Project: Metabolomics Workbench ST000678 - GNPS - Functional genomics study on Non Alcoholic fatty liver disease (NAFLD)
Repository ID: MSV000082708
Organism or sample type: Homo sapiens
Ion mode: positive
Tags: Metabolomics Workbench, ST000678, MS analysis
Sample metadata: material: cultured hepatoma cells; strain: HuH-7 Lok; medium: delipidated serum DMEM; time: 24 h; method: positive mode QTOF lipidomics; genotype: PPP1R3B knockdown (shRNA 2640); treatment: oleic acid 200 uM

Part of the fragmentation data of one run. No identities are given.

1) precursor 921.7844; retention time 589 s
data = [
    (575.505,2),
    (576.507,3),
    (577.523,1),
    (578.524,2),
    (579.525,2),
    (580.527,2),
    (593.508,1),
    (594.513,1),
    (601.520,1),
    (602.521,1),
    (603.536,5),
    (604.538,10),
    (605.544,6),
    (606.547,6),
    (619.530,2),
    (620.532,8),
    (621.537,13),
    (622.540,11),
    (630.553,1),
    (631.569,3),
    (632.568,7),
    (634.578,1),
    (639.492,1),
    (648.560,1),
    (886.793,8),
    (904.803,5),
    (921.795,100)
]

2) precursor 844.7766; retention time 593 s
data = [
    (311.255,5),
    (339.289,8),
    (519.435,4),
    (520.443,6),
    (521.451,9),
    (522.463,5),
    (523.461,5),
    (534.481,3),
    (544.440,5),
    (545.455,61),
    (546.459,7),
    (547.470,61),
    (548.475,3),
    (549.486,31),
    (562.518,47),
    (571.472,7),
    (572.477,9),
    (573.487,100),
    (574.489,21),
    (575.500,82),
    (576.507,23),
    (577.511,27),
    (599.498,6),
    (601.514,21),
    (603.535,61),
    (809.700,6),
    (827.705,45),
    (842.041,4)
]

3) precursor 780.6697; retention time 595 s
data = [
    (481.425,95),
    (493.427,9),
    (495.440,27),
    (507.441,65),
    (509.456,84),
    (521.457,84),
    (523.475,5),
    (535.472,100),
    (537.484,14),
    (549.487,75),
    (563.503,66),
    (577.516,27),
    (591.536,3),
    (745.687,2),
    (763.682,5),
    (778.211,3)
]

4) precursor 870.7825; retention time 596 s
data = [
    (261.221,6),
    (311.258,10),
    (339.289,12),
    (521.455,5),
    (522.457,12),
    (523.463,10),
    (545.452,5),
    (546.459,10),
    (547.467,27),
    (548.476,15),
    (549.479,20),
    (550.492,7),
    (551.494,7),
    (562.522,5),
    (570.456,7),
    (571.469,54),
    (572.475,7),
    (573.484,48),
    (574.490,6),
    (575.502,100),
    (588.532,8),
    (597.487,5),
    (598.488,9),
    (599.499,41),
    (600.508,13),
    (601.514,72),
    (602.520,10),
    (603.530,23),
    (604.535,7),
    (605.539,8),
    (625.510,8),
    (627.528,5),
    (835.712,8),
    (853.725,86)
]

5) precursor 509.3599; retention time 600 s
data = [
    (119.090,3),
    (133.103,1),
    (135.117,1),
    (147.074,1),
    (149.135,3),
    (161.137,1),
    (173.130,1),
    (175.144,1),
    (177.170,1),
    (187.156,1),
    (189.171,3),
    (197.079,28),
    (198.087,1),
    (211.094,2),
    (215.189,1),
    (223.098,1),
    (237.115,2),
    (265.148,2),
    (277.147,1),
    (445.328,2),
    (459.305,2),
    (477.326,4),
    (477.344,3),
    (491.349,4),
    (491.366,3),
    (509.364,100)
]

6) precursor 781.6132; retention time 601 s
data = [
    (197.083,9),
    (237.113,2),
    (481.427,6),
    (482.421,8),
    (493.431,2),
    (494.439,4),
    (495.447,3),
    (496.427,2),
    (496.449,2),
    (507.440,10),
    (508.441,25),
    (509.460,8),
    (510.458,13),
    (521.449,6),
    (522.462,13),
    (523.477,11),
    (524.476,15),
    (535.471,9),
    (536.476,17),
    (537.489,8),
    (538.490,17),
    (549.488,4),
    (550.489,9),
    (551.505,4),
    (552.512,8),
    (563.515,3),
    (564.491,2),
    (564.508,7),
    (578.525,3),
    (746.634,2),
    (749.593,5),
    (763.747,2),
    (763.775,3),
    (764.658,2),
    (779.199,2),
    (781.610,100)
]

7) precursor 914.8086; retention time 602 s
data = [
    (88.113,11),
    (339.289,3),
    (549.491,1),
    (575.508,1),
    (577.518,1),
    (597.485,1),
    (601.517,2),
    (603.535,27),
    (605.548,1),
    (615.497,4),
    (627.542,1),
    (629.545,1),
    (879.738,3),
    (897.751,8),
    (911.907,1),
    (914.802,100)
]

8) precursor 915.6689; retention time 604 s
data = [
    (88.112,67),
    (89.117,8),
    (339.291,4),
    (524.462,3),
    (575.507,4),
    (577.512,5),
    (578.528,4),
    (592.496,4),
    (602.507,5),
    (602.526,7),
    (603.527,19),
    (604.532,40),
    (606.554,5),
    (616.507,5),
    (627.543,4),
    (856.699,3),
    (880.747,6),
    (898.735,9),
    (898.774,8),
    (900.710,7),
    (915.680,100)
]

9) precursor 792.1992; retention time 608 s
data = [
    (130.157,15),
    (211.203,13),
    (519.457,21),
    (521.464,51),
    (523.460,62),
    (523.477,10),
    (547.469,100),
    (563.502,11),
    (607.557,55),
    (651.546,92)
]

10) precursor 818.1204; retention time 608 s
data = [
    (285.245,7),
    (495.453,16),
    (519.433,37),
    (519.486,9),
    (521.455,7),
    (545.403,7),
    (545.459,47),
    (547.475,46),
    (549.484,100),
    (573.475,17),
    (816.131,3)
]

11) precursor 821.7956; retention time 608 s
data = [
    (237.221,4),
    (265.252,3),
    (285.241,3),
    (313.274,3),
    (339.288,3),
    (340.292,3),
    (495.437,2),
    (496.442,3),
    (521.453,67),
    (522.457,88),
    (523.469,8),
    (524.474,14),
    (547.470,32),
    (548.473,56),
    (549.484,69),
    (550.487,100),
    (575.501,38),
    (576.504,68),
    (577.516,20),
    (578.519,43),
    (603.532,15),
    (604.535,39),
    (804.713,15),
    (819.116,5)
]

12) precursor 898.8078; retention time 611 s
data = [
    (243.211,4),
    (261.221,6),
    (265.252,3),
    (289.253,4),
    (311.258,4),
    (313.268,4),
    (339.288,18),
    (340.292,4),
    (547.471,3),
    (549.486,11),
    (550.490,23),
    (551.491,22),
    (573.485,17),
    (574.488,24),
    (575.500,50),
    (576.507,27),
    (577.510,28),
    (578.522,7),
    (579.524,7),
    (597.483,5),
    (598.491,16),
    (599.502,75),
    (600.505,9),
    (601.516,43),
    (603.535,100),
    (624.507,5),
    (625.508,13),
    (626.519,12),
    (627.529,31),
    (628.537,12),
    (629.544,24),
    (631.558,4),
    (653.543,4),
    (863.739,8),
    (881.755,81),
    (895.914,5)
]
